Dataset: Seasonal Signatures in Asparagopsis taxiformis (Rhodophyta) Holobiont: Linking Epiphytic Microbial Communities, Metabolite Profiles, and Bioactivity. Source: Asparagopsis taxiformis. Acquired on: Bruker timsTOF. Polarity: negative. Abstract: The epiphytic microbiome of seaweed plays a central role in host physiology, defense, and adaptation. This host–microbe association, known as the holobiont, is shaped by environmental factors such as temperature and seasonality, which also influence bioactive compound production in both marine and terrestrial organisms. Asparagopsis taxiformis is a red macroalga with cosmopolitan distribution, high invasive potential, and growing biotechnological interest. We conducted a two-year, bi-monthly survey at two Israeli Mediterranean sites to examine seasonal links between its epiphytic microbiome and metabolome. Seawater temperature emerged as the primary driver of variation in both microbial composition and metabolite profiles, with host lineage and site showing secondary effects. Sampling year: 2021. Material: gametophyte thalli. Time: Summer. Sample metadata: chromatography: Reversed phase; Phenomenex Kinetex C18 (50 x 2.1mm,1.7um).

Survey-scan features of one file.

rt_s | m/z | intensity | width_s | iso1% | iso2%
32 | 254.749 | 7.3e3 | 5 | - | -
32 | 270.825 | 7.1e3 | 7 | - | -
34 | 346.738 | 9.4e4 | 16 | 5 | 90
34 | 302.789 | 1.5e4 | 12 | - | -
34 | 142.917 | 1.1e4 | 11 | - | -
34 | 228.833 | 1.0e4 | 37 | - | -
34 | 304.786 | 1.0e4 | 12 | - | -
34 | 140.919 | 9.6e3 | 11 | - | -
34 | 300.791 | 7.6e3 | 12 | - | -
35 | 350.734 | 2.9e4 | 16 | - | -
35 | 236.908 | 1.2e4 | 7 | - | -
35 | 280.714 | 1.2e4 | 7 | - | -
35 | 278.716 | 1.2e4 | 7 | - | -
35 | 238.906 | 1.1e4 | 9 | - | -
35 | 186.956 | 9.9e3 | 7 | - | -
35 | 258.811 | 7.3e3 | 6 | - | -
37 | 174.992 | 4.3e4 | 15 | 5 | -
37 | 200.838 | 1.6e4 | 17 | - | -
37 | 201.025 | 1.1e4 | 10 | - | -
39 | 217.003 | 2.1e5 | 19 | 8 | 2
39 | 202.987 | 2.0e4 | 14 | - | -
39 | 374.992 | 1.1e4 | 14 | - | -
39 | 202.836 | 8.3e3 | 17 | - | -
39 | 132.982 | 7.2e3 | 13 | - | -
41 | 198.840 | 9.3e3 | 14 | - | -
41 | 173.013 | 7.6e3 | 21 | - | -
44 | 215.849 | 2.7e4 | 14 | - | -
44 | 217.847 | 1.3e4 | 14 | - | -
44 | 213.851 | 1.3e4 | 16 | - | -
46 | 261.838 | 3.9e4 | 14 | - | -
46 | 263.835 | 3.6e4 | 15 | - | -
46 | 168.946 | 9.2e3 | 17 | - | -
50 | 214.894 | 1.4e5 | 17 | 5 | 24
50 | 212.896 | 1.0e5 | 17 | 5 | -
50 | 309.823 | 5.2e4 | 17 | 3 | -
54 | 258.843 | 9.1e5 | 27 | 4 | 47
54 | 256.845 | 4.6e5 | 27 | 5 | -
54 | 120.912 | 1.3e4 | 29 | - | -
55 | 118.914 | 1.2e4 | 35 | - | -
212 | 246.926 | 1.0e4 | 27 | - | -
233 | 276.818 | 2.0e4 | 29 | - | -
236 | 274.820 | 3.9e4 | 30 | - | -
236 | 272.822 | 2.0e4 | 29 | - | -
265 | 464.666 | 2.4e4 | 29 | - | -
265 | 466.664 | 2.4e4 | 30 | - | -
266 | 462.668 | 9.2e3 | 30 | - | -
268 | 468.662 | 8.1e3 | 34 | - | -
276 | 438.729 | 1.9e4 | 12 | 29 | 99
278 | 304.931 | 2.2e4 | 10 | 10 | -
282 | 179.035 | 2.6e4 | 11 | 11 | -
292 | 209.155 | 1.4e4 | 11 | 16 | -
292 | 253.144 | 1.1e4 | 12 | 15 | -
292 | 157.124 | 7.6e3 | 6 | - | -
293 | 326.725 | 1.7e4 | 18 | - | -
294 | 330.720 | 9.8e3 | 21 | - | -
295 | 328.723 | 1.9e4 | 21 | - | -
295 | 320.759 | 1.5e4 | 67 | - | -
300 | 322.757 | 1.6e4 | 67 | - | -
302 | 180.827 | 1.0e4 | 152 | - | -
303 | 181.135 | 1.5e5 | 9 | 11 | -
305 | 402.833 | 3.6e4 | 8 | 9 | -
311 | 182.825 | 2.0e4 | 155 | - | -
315 | 228.833 | 7.8e3 | 37 | - | -
316 | 368.676 | 2.9e4 | 35 | 5 | -
316 | 611.581 | 9.9e3 | 8 | - | -
316 | 609.582 | 7.4e3 | 6 | - | -
319 | 160.843 | 1.3e5 | 35 | - | -
319 | 162.841 | 6.4e4 | 37 | - | -
319 | 376.668 | 2.9e4 | 32 | - | -
319 | 452.746 | 1.1e4 | 7 | 28 | 100
319 | 358.932 | 7.4e3 | 10 | - | -
320 | 372.672 | 1.8e5 | 32 | 3 | 66
320 | 370.674 | 1.2e5 | 33 | 4 | -
320 | 158.845 | 6.8e4 | 35 | - | -
323 | 239.078 | 2.4e4 | 33 | 17 | -
326 | 418.199 | 5.0e4 | 9 | 25 | 4
327 | 157.123 | 1.2e4 | 7 | - | -
327 | 422.735 | 9.2e3 | 8 | 32 | 106
330 | 293.176 | 8.9e4 | 7 | 19 | -
330 | 236.105 | 3.0e4 | 7 | 16 | -
330 | 221.155 | 1.9e4 | 7 | - | -
330 | 164.072 | 1.6e4 | 8 | - | -
330 | 268.828 | 7.4e3 | 9 | - | -
333 | 257.942 | 4.0e4 | 8 | 8 | -
333 | 496.590 | 1.6e4 | 6 | - | -
333 | 309.171 | 7.5e3 | 13 | - | -
335 | 266.140 | 5.8e4 | 9 | 16 | -
335 | 494.592 | 3.2e4 | 8 | - | -
335 | 492.593 | 3.1e4 | 8 | - | -
335 | 356.718 | 1.7e4 | 9 | - | -
335 | 490.595 | 1.6e4 | 8 | - | -
335 | 354.720 | 1.6e4 | 9 | - | -
335 | 277.181 | 1.5e4 | 9 | 22 | -
335 | 358.715 | 9.1e3 | 9 | - | -
339 | 388.851 | 1.4e4 | 7 | 23 | 48
339 | 244.828 | 1.2e4 | 9 | - | -
339 | 420.878 | 9.5e3 | 7 | - | -
339 | 386.853 | 8.1e3 | 7 | - | -
341 | 400.667 | 1.3e5 | 9 | 4 | 66
341 | 398.669 | 8.5e4 | 10 | 5 | -
341 | 418.678 | 4.0e4 | 23 | 5 | 65
341 | 500.602 | 3.2e4 | 9 | - | -
341 | 498.604 | 3.1e4 | 9 | - | -
341 | 416.680 | 2.9e4 | 21 | - | -
341 | 396.671 | 2.3e4 | 10 | - | -
341 | 404.663 | 2.2e4 | 10 | - | -
341 | 496.605 | 1.6e4 | 8 | - | -
341 | 502.600 | 1.4e4 | 9 | - | -
341 | 838.362 | 1.0e4 | 9 | - | -
341 | 840.361 | 8.1e3 | 9 | - | -
341 | 422.673 | 7.8e3 | 39 | - | -
341 | 836.365 | 7.7e3 | 9 | - | -
341 | 884.350 | 7.3e3 | 15 | - | -
344 | 195.139 | 1.3e4 | 7 | - | -
344 | 239.129 | 1.2e4 | 7 | - | -
344 | 626.596 | 1.1e4 | 19 | 32 | 99
344 | 469.688 | 8.8e3 | 7 | - | -
348 | 540.579 | 6.7e4 | 7 | 6 | 64
348 | 170.945 | 5.5e4 | 9 | 6 | 104
348 | 538.581 | 4.4e4 | 7 | - | -
348 | 536.584 | 1.1e4 | 9 | - | -
348 | 383.838 | 8.3e3 | 9 | - | -
351 | 126.905 | 9.7e5 | 12 | - | -
351 | 446.655 | 1.3e5 | 10 | 5 | 93
351 | 450.651 | 4.0e4 | 10 | 5 | -
351 | 546.590 | 3.2e4 | 13 | 6 | 66
351 | 544.591 | 2.1e4 | 14 | - | -
351 | 592.578 | 1.8e4 | 10 | - | -
351 | 468.661 | 8.4e3 | 26 | - | -
351 | 932.335 | 8.2e3 | 9 | - | -
352 | 444.657 | 4.1e4 | 10 | 5 | -
352 | 594.577 | 1.8e4 | 10 | - | -
352 | 622.650 | 1.1e4 | 21 | - | -
352 | 628.644 | 1.0e4 | 21 | - | -
352 | 623.652 | 8.6e3 | 22 | - | -
354 | 624.648 | 2.9e4 | 22 | 36 | 95
354 | 576.680 | 1.6e4 | 8 | 25 | 70
354 | 574.682 | 1.2e4 | 7 | 39 | -
354 | 172.843 | 8.6e3 | 178 | - | -
356 | 276.937 | 1.2e4 | 8 | - | -
356 | 544.654 | 1.1e4 | 6 | 27 | 63
356 | 542.656 | 7.7e3 | 7 | 50 | -
361 | 195.139 | 7.4e4 | 7 | 11 | -
361 | 239.129 | 2.3e4 | 7 | 17 | -
361 | 610.602 | 8.0e3 | 11 | 34 | -
363 | 640.611 | 1.4e4 | 17 | 37 | 96
363 | 171.139 | 9.7e3 | 8 | - | -
363 | 292.764 | 9.3e3 | 92 | - | -
363 | 612.600 | 9.0e3 | 11 | 20 | 49
363 | 638.613 | 7.3e3 | 17 | 56 | -
365 | 412.725 | 2.2e4 | 9 | - | -
365 | 361.242 | 1.6e4 | 14 | 23 | -
365 | 420.716 | 8.6e3 | 9 | - | -
367 | 416.721 | 8.9e4 | 9 | 8 | 49
367 | 218.931 | 7.2e4 | 7 | 7 | -
367 | 414.723 | 7.1e4 | 9 | 8 | -
367 | 468.759 | 9.0e3 | 7 | - | -
367 | 466.761 | 7.6e3 | 9 | - | -
368 | 646.486 | 9.1e3 | 7 | - | -
368 | 648.483 | 7.8e3 | 6 | - | -
370 | 277.181 | 2.9e5 | 7 | 20 | 2
370 | 277.145 | 7.0e4 | 9 | 19 | -
370 | 282.956 | 3.2e4 | 9 | 13 | 26
370 | 280.959 | 2.7e4 | 9 | - | -
370 | 752.874 | 1.3e4 | 9 | - | -
370 | 754.872 | 8.7e3 | 7 | - | -
370 | 750.876 | 8.2e3 | 9 | - | -
372 | 460.671 | 2.6e6 | 9 | 7 | 66
372 | 458.673 | 1.7e6 | 7 | 7 | -
372 | 464.666 | 4.4e5 | 9 | 7 | 4
372 | 456.675 | 4.0e5 | 9 | 7 | -
372 | 316.831 | 3.5e5 | 9 | 7 | 50
372 | 534.707 | 1.9e5 | 7 | 12 | 69
372 | 314.833 | 1.7e5 | 9 | 7 | -
372 | 532.710 | 1.3e5 | 7 | 10 | -
372 | 520.692 | 8.5e4 | 9 | 9 | 67
372 | 474.686 | 7.8e4 | 9 | 8 | 66
372 | 298.821 | 7.8e4 | 9 | 8 | 58
372 | 518.694 | 5.6e4 | 9 | 11 | -
372 | 472.688 | 5.4e4 | 9 | 9 | -
372 | 252.833 | 5.0e4 | 9 | - | -
372 | 296.823 | 4.3e4 | 9 | 7 | -
372 | 538.702 | 3.5e4 | 7 | 13 | -
372 | 116.928 | 3.4e4 | 16 | - | -
372 | 530.712 | 3.0e4 | 9 | - | -
372 | 412.771 | 2.8e4 | 9 | - | -
372 | 556.611 | 2.5e4 | 9 | - | -
372 | 250.835 | 2.5e4 | 9 | - | -
372 | 410.773 | 2.4e4 | 9 | - | -
372 | 554.613 | 2.4e4 | 9 | - | -
372 | 254.831 | 2.3e4 | 9 | - | -
372 | 438.768 | 2.2e4 | 9 | - | -
372 | 440.765 | 2.0e4 | 9 | - | -
372 | 524.688 | 1.6e4 | 9 | - | -
372 | 378.746 | 1.5e4 | 9 | - | -
372 | 516.696 | 1.5e4 | 9 | - | -
372 | 380.745 | 1.4e4 | 9 | - | -
372 | 478.682 | 1.4e4 | 9 | - | -
372 | 470.690 | 1.3e4 | 9 | - | -
372 | 364.731 | 1.3e4 | 9 | - | -
372 | 558.608 | 1.2e4 | 9 | - | -
372 | 552.615 | 1.2e4 | 9 | - | -
372 | 366.729 | 1.1e4 | 9 | - | -
372 | 294.762 | 9.6e3 | 92 | - | -
372 | 414.768 | 9.0e3 | 9 | - | -
372 | 320.825 | 9.0e3 | 9 | - | -
372 | 408.775 | 8.6e3 | 9 | - | -
372 | 442.764 | 8.4e3 | 9 | - | -
372 | 436.770 | 7.9e3 | 9 | - | -
374 | 572.502 | 1.6e4 | 9 | - | -
374 | 570.505 | 1.2e4 | 7 | - | -
374 | 574.500 | 1.1e4 | 9 | - | -
374 | 244.828 | 9.2e3 | 11 | - | -
376 | 326.906 | 4.5e5 | 10 | 10 | 48
376 | 324.908 | 2.2e5 | 10 | 11 | -
376 | 590.696 | 4.2e4 | 8 | 24 | 63
376 | 588.698 | 2.6e4 | 8 | 42 | -
376 | 221.155 | 1.2e4 | 8 | - | -
376 | 197.118 | 1.2e4 | 7 | - | -
376 | 153.128 | 1.2e4 | 8 | - | -
376 | 622.619 | 8.8e3 | 11 | 61 | -
376 | 594.692 | 8.3e3 | 8 | - | -
376 | 587.702 | 8.2e3 | 7 | - | -
376 | 586.700 | 7.2e3 | 8 | - | -
378 | 508.657 | 2.0e4 | 8 | - | -
378 | 506.659 | 2.0e4 | 8 | - | -
378 | 624.617 | 1.7e4 | 11 | 37 | 93
378 | 235.121 | 1.4e4 | 8 | - | -
378 | 188.939 | 1.2e4 | 125 | - | -
378 | 628.613 | 7.7e3 | 12 | - | -
378 | 510.658 | 7.4e3 | 13 | - | -
381 | 223.028 | 9.1e3 | 7 | - | -
387 | 354.901 | 8.3e3 | 12 | - | -
388 | 223.134 | 6.6e4 | 6 | 14 | -
390 | 282.974 | 1.4e4 | 14 | - | -
392 | 284.972 | 2.0e4 | 12 | - | -
395 | 656.660 | 9.4e3 | 6 | - | -
395 | 654.662 | 9.3e3 | 6 | - | -
396 | 126.922 | 9.4e3 | 11 | - | -
396 | 124.924 | 8.4e3 | 12 | - | -
396 | 138.940 | 8.0e3 | 8 | - | -
397 | 473.072 | 1.9e4 | 13 | 18 | 49
397 | 471.075 | 8.9e3 | 12 | 21 | -
398 | 328.922 | 2.3e5 | 13 | 10 | 50
398 | 326.924 | 1.2e5 | 13 | 11 | -
398 | 445.186 | 2.0e4 | 7 | 27 | -
398 | 400.667 | 1.3e4 | 20 | - | -
398 | 402.665 | 9.1e3 | 19 | - | -
398 | 398.669 | 8.9e3 | 20 | - | -
400 | 544.966 | 1.6e4 | 6 | - | -
400 | 158.845 | 8.1e3 | 12 | - | -
400 | 162.841 | 7.7e3 | 11 | - | -
401 | 238.753 | 4.5e4 | 8 | - | -
401 | 240.751 | 4.2e4 | 8 | - | -
401 | 586.518 | 2.1e4 | 6 | - | -
401 | 160.843 | 1.8e4 | 11 | - | -
401 | 236.755 | 1.7e4 | 8 | - | -
401 | 588.516 | 1.6e4 | 6 | - | -
401 | 584.520 | 1.6e4 | 7 | - | -
401 | 242.749 | 1.4e4 | 8 | - | -
401 | 424.667 | 1.4e4 | 8 | - | -
401 | 422.669 | 1.1e4 | 7 | - | -
401 | 426.665 | 9.3e3 | 8 | - | -
401 | 582.522 | 7.3e3 | 7 | - | -
403 | 265.148 | 1.7e4 | 7 | - | -
403 | 414.904 | 8.3e3 | 8 | - | -
409 | 211.134 | 1.6e5 | 7 | 13 | 1
409 | 167.144 | 4.8e4 | 7 | 13 | -
409 | 154.063 | 2.9e4 | 7 | - | -
409 | 164.919 | 2.1e4 | 39 | - | -
411 | 317.215 | 2.7e4 | 9 | 22 | -
411 | 371.120 | 7.1e3 | 7 | - | -
414 | 286.838 | 3.0e4 | 8 | - | -
414 | 284.840 | 1.5e4 | 8 | - | -
414 | 258.843 | 1.5e4 | 13 | - | -
414 | 288.836 | 1.5e4 | 8 | - | -
414 | 256.845 | 8.1e3 | 13 | - | -
414 | 260.841 | 7.5e3 | 13 | - | -
415 | 496.629 | 2.6e4 | 9 | - | -
415 | 433.259 | 2.5e4 | 8 | 26 | -
417 | 238.753 | 5.4e4 | 9 | - | -
417 | 240.751 | 5.1e4 | 9 | - | -
417 | 494.631 | 3.6e4 | 9 | - | -
417 | 492.633 | 2.1e4 | 9 | - | -
417 | 634.521 | 1.9e4 | 9 | - | -
417 | 236.755 | 1.8e4 | 9 | - | -
417 | 311.168 | 1.7e4 | 10 | 16 | -
417 | 242.749 | 1.7e4 | 9 | - | -
417 | 632.523 | 1.5e4 | 7 | - | -
417 | 636.518 | 1.4e4 | 9 | - | -
417 | 498.627 | 1.1e4 | 9 | - | -
417 | 584.502 | 1.0e4 | 7 | - | -
417 | 424.667 | 8.6e3 | 9 | - | -
419 | 538.581 | 4.8e5 | 9 | 7 | 99
419 | 536.583 | 2.4e5 | 9 | 7 | -
419 | 542.577 | 2.4e5 | 9 | 7 | 21
419 | 300.836 | 1.3e5 | 9 | 7 | 57
419 | 298.838 | 6.8e4 | 9 | 8 | -
419 | 612.617 | 5.2e4 | 9 | 10 | 95
419 | 534.585 | 4.7e4 | 9 | - | -
419 | 610.619 | 2.5e4 | 7 | - | -
419 | 616.613 | 2.5e4 | 7 | - | -
419 | 598.602 | 1.9e4 | 7 | - | -
419 | 318.846 | 1.9e4 | 9 | - | -
419 | 600.600 | 1.8e4 | 9 | - | -
419 | 309.174 | 1.4e4 | 6 | - | -
419 | 602.597 | 1.1e4 | 7 | - | -
419 | 320.844 | 9.1e3 | 9 | - | -
419 | 316.849 | 9.0e3 | 9 | - | -
419 | 596.604 | 9.0e3 | 9 | - | -
422 | 199.170 | 7.0e4 | 6 | 14 | -
422 | 344.828 | 3.0e4 | 8 | - | -
422 | 342.937 | 9.9e3 | 15 | - | -
424 | 642.507 | 7.9e3 | 8 | - | -
429 | 574.540 | 1.3e5 | 7 | 7 | 59
429 | 572.542 | 1.1e5 | 7 | 8 | -
429 | 570.544 | 5.1e4 | 7 | 6 | -
429 | 334.797 | 2.6e4 | 7 | - | -
429 | 578.535 | 2.5e4 | 7 | - | -
429 | 166.917 | 2.3e4 | 24 | - | -
429 | 336.795 | 1.9e4 | 7 | - | -
429 | 648.575 | 1.7e4 | 7 | - | -
429 | 646.578 | 1.5e4 | 7 | - | -
429 | 353.199 | 1.2e4 | 7 | - | -
429 | 332.799 | 1.2e4 | 7 | - | -
429 | 650.572 | 1.0e4 | 7 | - | -
429 | 568.546 | 9.8e3 | 7 | - | -
429 | 244.828 | 9.0e3 | 9 | - | -
429 | 634.561 | 7.9e3 | 7 | - | -
431 | 618.489 | 1.0e6 | 7 | 7 | 74
431 | 616.491 | 7.8e5 | 7 | 7 | -
431 | 614.493 | 3.1e5 | 7 | 7 | -
431 | 622.485 | 3.1e5 | 7 | 6 | 17
431 | 378.746 | 2.8e5 | 7 | 7 | 101
431 | 692.525 | 1.3e5 | 7 | 10 | 76
431 | 690.528 | 9.9e4 | 7 | 10 | -
431 | 376.748 | 9.9e4 | 7 | 7 | -
431 | 382.742 | 9.7e4 | 7 | 7 | 5
431 | 678.510 | 6.0e4 | 7 | 10 | 77
431 | 612.495 | 5.1e4 | 7 | - | -
431 | 676.512 | 4.6e4 | 7 | 10 | -
431 | 286.820 | 4.1e4 | 7 | - | -
431 | 696.519 | 3.9e4 | 7 | 10 | 24
431 | 688.530 | 3.9e4 | 7 | - | -
431 | 192.878 | 3.7e4 | 7 | - | -
431 | 190.881 | 3.6e4 | 7 | - | -
431 | 216.833 | 3.4e4 | 45 | - | -
431 | 284.822 | 2.4e4 | 7 | - | -
431 | 712.431 | 2.4e4 | 9 | - | -
431 | 714.429 | 2.4e4 | 9 | - | -
431 | 288.818 | 2.2e4 | 7 | - | -
431 | 674.514 | 1.8e4 | 7 | - | -
431 | 682.506 | 1.8e4 | 7 | - | -
431 | 218.831 | 1.6e4 | 41 | - | -
431 | 642.727 | 1.6e4 | 9 | 35 | 71
431 | 716.427 | 1.6e4 | 9 | - | -
431 | 214.835 | 1.5e4 | 51 | - | -
431 | 710.433 | 1.5e4 | 9 | - | -
431 | 522.550 | 1.4e4 | 7 | - | -
431 | 524.547 | 1.3e4 | 7 | - | -
431 | 286.838 | 1.2e4 | 9 | - | -
431 | 668.482 | 1.0e4 | 7 | - | -
431 | 351.217 | 9.9e3 | 7 | - | -
431 | 670.479 | 9.6e3 | 7 | - | -
431 | 250.753 | 8.4e3 | 13 | - | -
431 | 666.483 | 8.2e3 | 7 | - | -
431 | 252.751 | 8.0e3 | 12 | - | -
431 | 197.154 | 7.5e3 | 7 | - | -
431 | 172.991 | 7.2e3 | 7 | - | -
432 | 325.184 | 2.3e4 | 10 | 19 | -
432 | 640.728 | 1.2e4 | 9 | 42 | -
434 | 418.661 | 7.4e3 | 10 | - | -
434 | 688.653 | 7.2e3 | 10 | - | -
435 | 290.816 | 4.9e4 | 10 | 3 | 95
435 | 335.223 | 2.0e4 | 7 | 19 | -
435 | 293.178 | 1.8e4 | 7 | - | -
435 | 420.659 | 7.1e3 | 9 | - | -
437 | 421.226 | 6.4e4 | 7 | 23 | 8
448 | 339.200 | 2.4e4 | 9 | 22 | -
450 | 213.186 | 2.3e4 | 7 | 14 | -
453 | 337.205 | 9.1e3 | 7 | - | -
453 | 280.828 | 7.3e3 | 10 | - | -
455 | 343.191 | 1.3e4 | 6 | 23 | -
456 | 337.238 | 1.6e4 | 14 | 22 | -
457 | 377.169 | 2.3e4 | 7 | 18 | 96
457 | 399.151 | 1.5e4 | 10 | 22 | 96
457 | 297.243 | 1.2e4 | 13 | 22 | -
459 | 345.247 | 1.1e5 | 10 | 23 | 5
462 | 473.282 | 1.4e4 | 7 | 35 | -
466 | 299.202 | 8.9e4 | 7 | 21 | 3
466 | 491.337 | 1.2e4 | 6 | 29 | -
467 | 503.066 | 1.1e4 | 12 | 21 | 52
467 | 534.988 | 1.1e4 | 10 | 26 | 104
468 | 359.262 | 1.1e4 | 15 | 23 | -
472 | 233.155 | 9.9e4 | 6 | 16 | -
472 | 221.154 | 1.4e4 | 10 | 17 | -
472 | 351.217 | 1.1e4 | 7 | - | -
472 | 239.201 | 1.1e4 | 8 | - | -
474 | 590.666 | 2.2e4 | 9 | 12 | 95
474 | 391.249 | 1.2e4 | 8 | 31 | -
